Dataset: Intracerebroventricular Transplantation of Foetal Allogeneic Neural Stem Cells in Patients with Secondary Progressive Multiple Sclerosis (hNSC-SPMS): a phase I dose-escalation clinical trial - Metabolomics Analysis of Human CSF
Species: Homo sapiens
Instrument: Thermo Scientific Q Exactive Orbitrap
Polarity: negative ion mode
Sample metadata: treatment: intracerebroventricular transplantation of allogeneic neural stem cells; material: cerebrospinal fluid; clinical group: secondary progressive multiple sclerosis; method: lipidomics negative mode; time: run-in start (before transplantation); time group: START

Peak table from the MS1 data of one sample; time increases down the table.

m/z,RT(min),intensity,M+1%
397.245,4.47,1.6e4,-
265.947,4.47,1.3e4,-
285.271,4.47,1.0e4,-
159.102,4.47,8.9e3,-
215.129,4.47,8.7e3,-
429.124,4.47,8.5e3,-
169.086,4.47,7.9e3,-
242.176,4.48,5.5e4,-
126.904,4.48,3.4e4,-
211.929,4.48,2.7e4,-
701.334,4.48,1.9e4,51
719.345,4.48,1.8e4,-
422.191,4.48,1.7e4,-
302.148,4.48,1.5e4,-
479.256,4.48,1.4e4,-
137.027,4.48,1.4e4,-
478.217,4.48,1.3e4,-
473.219,4.48,1.1e4,-
371.157,4.48,1.1e4,-
214.189,4.48,9.0e3,-
209.093,4.48,8.2e3,-
164.071,4.48,7.8e3,-
463.235,4.49,2.3e4,-
551.033,4.49,2.1e4,-
207.139,4.49,1.1e4,-
359.150,4.49,9.3e3,-
615.297,4.49,8.7e3,-
269.013,4.49,8.4e3,-
135.044,4.49,9.3e3,-
196.842,4.49,9.3e3,-
568.300,4.49,8.3e3,-
375.182,4.50,7.4e4,-
227.973,4.50,1.0e4,-
270.252,4.50,1.0e4,-
213.926,4.50,1.0e4,-
203.059,4.50,8.3e3,-
489.250,4.51,2.8e4,33
455.166,4.51,1.5e4,-
548.425,4.51,1.1e4,-
680.551,4.51,9.9e3,-
454.209,4.51,9.4e3,-
309.175,4.51,1.5e4,-
418.196,4.51,1.4e4,-
582.981,4.51,9.8e3,-
526.253,4.52,7.1e4,-
297.153,4.52,3.9e4,-
761.391,4.52,1.6e4,-
502.209,4.52,1.3e4,-
743.381,4.52,1.0e4,-
773.635,4.52,9.8e3,-
391.192,4.52,9.7e3,-
215.093,4.52,7.3e3,-
524.112,4.53,1.8e4,-
453.205,4.53,3.2e4,-
236.977,4.53,2.2e4,-
301.145,4.54,6.7e4,-
376.185,4.54,1.9e4,-
787.673,4.54,1.1e4,-
243.180,4.54,1.1e4,-
193.854,4.54,9.5e3,-
171.066,4.54,8.8e3,-
125.071,4.54,8.3e3,-
257.176,4.54,7.2e3,-
206.974,4.55,3.5e4,-
300.044,4.55,9.1e3,-
173.081,4.55,8.5e3,-
293.180,4.56,2.4e4,-
278.188,4.56,1.6e4,-
170.910,4.56,1.2e4,-
200.129,4.56,8.3e3,-
223.376,4.56,1.7e4,-
279.164,4.56,1.1e4,-
159.978,4.56,1.0e4,-
177.103,4.56,8.7e3,-
347.974,4.56,8.7e3,-
413.155,4.57,5.3e4,-
205.090,4.57,1.7e4,-
279.233,4.57,8.8e3,-
388.177,4.57,7.8e3,-
198.907,4.58,5.2e4,-
222.680,4.58,1.1e4,-
289.032,4.58,1.0e4,-
221.067,4.58,9.8e3,-
704.600,4.58,8.7e3,-
673.099,4.58,7.7e3,-
321.211,4.58,7.5e3,-
353.201,4.58,7.5e3,-
263.950,4.59,3.4e4,-
282.252,4.59,1.3e4,-
301.024,4.59,9.6e3,-
433.121,4.59,7.6e3,-
245.984,4.59,7.1e3,-
222.952,4.59,2.5e4,-
330.292,4.59,1.2e4,-
166.835,4.59,9.0e3,-
162.019,4.59,8.7e3,-
161.913,4.59,8.4e3,-
478.253,4.60,6.7e4,-
437.209,4.60,4.3e4,-
615.297,4.60,8.1e3,-
385.173,4.60,8.0e3,-
519.297,4.61,1.9e4,-
209.085,4.61,1.3e4,-
582.981,4.61,8.7e3,-
275.045,4.61,8.2e3,-
447.135,4.62,2.0e4,-
414.159,4.62,1.5e4,-
618.485,4.62,8.9e3,-
206.093,4.62,7.6e3,-
204.114,4.62,7.5e3,-
534.354,4.62,8.0e3,-
270.252,4.63,1.0e4,-
214.108,4.63,9.5e3,-
664.984,4.63,9.3e3,-
244.156,4.63,9.1e3,-
203.990,4.63,7.1e3,-
128.034,4.63,6.8e3,-
155.910,4.64,3.1e4,-
156.066,4.64,1.1e4,-
243.053,4.64,6.4e3,-
511.234,4.65,1.8e4,-
177.968,4.65,1.6e4,-
161.913,4.65,7.7e3,-
527.256,4.65,1.6e4,-
292.062,4.65,8.9e3,-
468.290,4.65,8.7e3,-
159.102,4.65,7.9e3,-
126.055,4.66,8.7e3,-
164.963,4.66,8.4e3,-
429.124,4.66,7.9e3,-
225.186,4.66,7.8e3,-
233.155,4.67,1.0e4,-
554.347,4.67,9.7e3,-
228.111,4.67,8.8e3,-
222.680,4.67,8.2e3,-
245.895,4.67,3.2e4,-
218.876,4.67,1.5e4,-
245.984,4.67,9.6e3,-
205.159,4.67,8.8e3,-
171.077,4.67,8.5e3,-
241.119,4.67,7.6e3,-
216.880,4.68,2.7e4,-
633.036,4.68,1.1e4,-
154.933,4.69,1.3e4,-
497.168,4.69,8.8e3,-
336.967,4.70,2.0e4,-
337.945,4.70,9.6e3,-
215.129,4.70,7.1e3,-
176.980,4.70,1.1e5,12
219.977,4.70,9.3e4,-
345.000,4.70,7.3e4,-
204.000,4.70,6.7e4,-
329.022,4.70,4.5e4,31
334.971,4.70,4.4e4,-
194.955,4.70,4.0e4,-
361.990,4.70,3.2e4,-
360.977,4.70,2.7e4,-
222.977,4.70,2.5e4,-
174.992,4.70,2.4e4,-
190.859,4.70,2.2e4,-
346.012,4.70,2.0e4,-
350.948,4.70,1.8e4,-
247.014,4.70,1.7e4,-
192.994,4.70,1.7e4,-
178.942,4.70,1.7e4,-
320.955,4.70,1.6e4,-
162.965,4.70,1.6e4,-
320.990,4.70,1.5e4,-
205.997,4.70,1.3e4,-
188.971,4.70,1.3e4,-
172.993,4.70,1.1e4,-
232.998,4.70,1.1e4,-
171.014,4.70,1.0e4,-
374.993,4.71,1.1e5,9
220.996,4.71,5.8e4,-
379.004,4.71,3.5e4,-
392.966,4.71,2.6e4,-
394.982,4.71,2.6e4,-
189.007,4.71,2.3e4,-
393.963,4.71,2.2e4,-
188.010,4.71,2.2e4,-
501.027,4.71,1.9e4,-
330.984,4.71,1.5e4,-
427.003,4.71,1.3e4,-
212.948,4.71,1.3e4,-
364.989,4.71,1.2e4,-
231.090,4.71,1.2e4,-
352.945,4.71,1.0e4,-
224.032,4.72,6.8e4,-
157.035,4.72,4.4e4,-
441.018,4.72,4.2e4,-
425.041,4.72,2.9e4,-
284.991,4.72,2.7e4,-
377.985,4.72,2.6e4,-
194.981,4.72,2.5e4,-
254.949,4.72,2.2e4,-
378.984,4.72,2.2e4,-
341.110,4.72,1.7e4,-
456.996,4.72,1.7e4,-
394.961,4.72,1.1e4,-
434.218,4.72,1.1e4,-
476.985,4.72,1.0e4,-
279.076,4.72,1.0e4,-
201.323,4.72,9.8e3,-
238.990,4.73,5.5e4,-
237.992,4.73,4.4e4,-
269.013,4.73,3.8e4,-
303.023,4.73,3.4e4,-
178.950,4.73,3.0e4,-
318.994,4.73,2.8e4,-
243.953,4.73,2.1e4,-
174.954,4.73,1.9e4,-
463.013,4.73,1.7e4,-
258.984,4.73,1.5e4,-
212.927,4.73,1.4e4,-
351.017,4.73,1.4e4,-
229.930,4.73,1.3e4,-
286.001,4.73,1.3e4,-
352.934,4.73,1.1e4,-
259.122,4.73,1.1e4,-
220.960,4.73,1.1e4,-
305.023,4.74,6.6e4,-
365.032,4.74,6.1e4,-
381.010,4.74,4.9e4,-
400.999,4.74,3.9e4,-
325.017,4.74,3.9e4,-
316.979,4.74,3.8e4,-
238.969,4.74,3.7e4,-
260.954,4.74,3.5e4,-
447.035,4.74,3.2e4,-
238.892,4.74,3.2e4,-
398.982,4.74,2.6e4,-
271.941,4.74,2.5e4,-
161.010,4.74,2.3e4,-
407.020,4.74,2.2e4,-
317.977,4.74,1.9e4,-
190.986,4.74,1.9e4,-
127.000,4.74,1.7e4,-
243.014,4.74,1.5e4,-
260.874,4.74,1.5e4,-
172.957,4.74,1.5e4,-
291.008,4.74,1.5e4,-
215.005,4.74,1.4e4,-
196.994,4.74,1.2e4,-
223.120,4.74,1.0e4,-
211.919,4.74,9.4e3,-
141.052,4.75,4.3e4,-
174.933,4.75,1.1e4,-
596.122,4.75,1.0e4,-
181.009,4.75,7.1e3,-
142.943,4.75,6.3e3,-
159.975,4.75,4.3e4,-
272.151,4.75,1.2e4,-
241.119,4.75,9.1e3,-
215.129,4.75,8.6e3,-
200.093,4.75,6.9e3,-
310.178,4.75,6.7e3,-
156.980,4.76,1.8e4,-
208.098,4.76,1.1e4,-
214.108,4.76,9.9e3,-
327.193,4.76,9.0e3,-
212.093,4.76,8.5e3,-
192.077,4.76,8.1e3,-
238.145,4.76,8.1e3,-
543.120,4.77,1.0e4,-
341.208,4.77,8.4e3,-
145.086,4.77,7.7e3,-
669.121,4.77,7.7e3,-
249.124,4.77,7.2e3,-
180.077,4.77,6.3e3,-
242.039,4.77,5.9e3,-
282.949,4.78,1.9e4,-
431.033,4.78,1.0e4,-
240.161,4.78,9.5e3,-
282.995,4.78,7.9e3,-
213.113,4.78,6.7e3,-
683.173,4.78,6.5e3,-
427.019,4.78,1.0e4,-
331.959,4.78,8.0e3,-
130.086,4.78,6.5e3,-
359.084,4.78,6.4e3,-
256.866,4.78,6.0e3,-
432.124,4.79,2.1e4,-
135.047,4.79,1.8e4,-
345.016,4.79,1.7e4,-
222.679,4.79,1.3e4,-
316.058,4.79,8.4e3,-
322.178,4.79,8.2e3,-
283.192,4.79,7.4e3,-
204.124,4.79,7.3e3,-
581.105,4.80,2.4e4,-
674.098,4.80,9.9e3,-
583.102,4.80,9.7e3,-
156.990,4.80,7.0e3,-
491.090,4.80,5.6e3,-
672.101,4.80,2.4e4,-
223.376,4.80,2.2e4,-
596.102,4.80,1.3e4,-
411.024,4.80,1.3e4,-
449.098,4.80,1.2e4,-
433.067,4.80,1.1e4,-
270.252,4.80,9.4e3,-
449.062,4.80,7.9e3,-
227.029,4.80,6.2e3,-
389.291,4.81,3.1e4,26
222.683,4.81,1.5e4,-
611.133,4.81,1.0e4,-
433.121,4.81,1.0e4,-
612.134,4.81,8.6e3,-
438.822,4.81,8.2e3,-
450.980,4.81,6.8e3,-
520.104,4.81,6.6e3,-
229.025,4.81,5.8e3,-
328.985,4.82,3.0e4,-
392.074,4.82,1.1e4,-
505.052,4.82,9.4e3,-
525.133,4.82,8.8e3,-
448.083,4.82,8.2e3,-
270.979,4.82,5.6e3,-
449.044,4.82,2.2e4,36
582.105,4.82,1.2e4,-
210.066,4.82,7.3e3,-
196.134,4.82,7.3e3,-
368.977,4.82,7.1e3,-
247.018,4.83,1.9e4,-
673.099,4.83,1.9e4,-
243.053,4.83,9.7e3,-
158.126,4.83,9.4e3,-
222.937,4.83,8.1e3,-
166.061,4.83,7.1e3,-
315.193,4.83,5.9e3,-
492.991,4.84,7.9e3,-
182.861,4.84,6.9e3,-
132.922,4.84,6.2e3,-
671.100,4.84,4.1e4,-
597.100,4.84,8.5e3,-
299.259,4.84,7.0e3,-
1279.998,4.84,6.7e3,-
241.145,4.84,6.3e3,-
254.221,4.85,7.4e3,-
179.860,4.85,6.1e3,-
165.019,4.86,5.6e3,-
206.118,4.86,5.3e3,-
352.982,4.87,8.8e3,-
247.054,4.87,6.9e3,-
266.862,4.88,8.0e3,-
161.913,4.88,6.3e3,-
167.071,4.89,6.3e3,-
221.025,4.90,8.4e3,-
135.894,4.90,7.4e3,-
205.007,4.90,5.5e3,-
317.977,4.91,6.9e3,-
272.884,4.91,6.7e3,-
212.093,4.91,5.8e3,-
141.091,4.91,7.2e3,-
581.141,4.92,5.6e3,-
270.979,4.92,5.2e3,-
271.167,4.93,6.5e3,-
